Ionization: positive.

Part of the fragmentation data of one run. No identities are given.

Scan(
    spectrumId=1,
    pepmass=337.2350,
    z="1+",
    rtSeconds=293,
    mass=[336.2223, 337.1933, 337.2350, 337.2772],
    h=[1, 1, 100, 1]
)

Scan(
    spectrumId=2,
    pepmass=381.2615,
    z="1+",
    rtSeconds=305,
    mass=[69.0702, 81.0701, 89.0598, 95.0855, 105.0701, 109.1013, 119.0857, 123.1169, 133.0862, 133.1016, 135.1171, 357.2486, 358.2510, 381.2614],
    h=[6, 8, 9, 7, 8, 8, 5, 4, 7, 7, 6, 8, 9, 100]
)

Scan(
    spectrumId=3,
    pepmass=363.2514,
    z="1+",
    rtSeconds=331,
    mass=[57.0704, 83.0857, 90.9766, 91.8879, 91.8904, 95.0855, 107.0492, 109.1014, 113.0597, 133.0652, 145.0654, 158.9639, 345.2428, 363.2508],
    h=[7, 10, 14, 6, 7, 5, 11, 10, 7, 9, 6, 5, 9, 100]
)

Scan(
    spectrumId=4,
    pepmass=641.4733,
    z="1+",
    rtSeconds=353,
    mass=[341.2062, 342.2095, 345.2374],
    h=[100, 21, 11]
)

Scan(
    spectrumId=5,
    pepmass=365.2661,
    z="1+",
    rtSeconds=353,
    mass=[364.2541, 365.2661],
    h=[1, 100]
)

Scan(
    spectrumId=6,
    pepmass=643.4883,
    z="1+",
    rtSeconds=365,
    mass=[343.2222, 344.2256, 345.2280],
    h=[100, 93, 21]
)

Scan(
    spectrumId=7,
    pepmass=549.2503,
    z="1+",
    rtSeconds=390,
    mass=[59.0497, 70.0654, 74.9967, 81.0700, 97.0648, 130.1001, 136.0433, 142.0264, 421.2381, 433.2014, 447.2184, 521.2552, 522.2585, 549.2515],
    h=[10, 7, 6, 8, 8, 6, 11, 7, 11, 7, 9, 16, 10, 100]
)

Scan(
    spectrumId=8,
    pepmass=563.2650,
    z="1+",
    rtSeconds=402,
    mass=[59.0496, 69.0784, 70.0655, 81.0699, 89.0597, 97.0648, 178.1971, 182.0421, 213.1241, 275.0476, 526.1495, 563.2654],
    h=[9, 4, 6, 5, 6, 8, 4, 4, 11, 5, 4, 100]
)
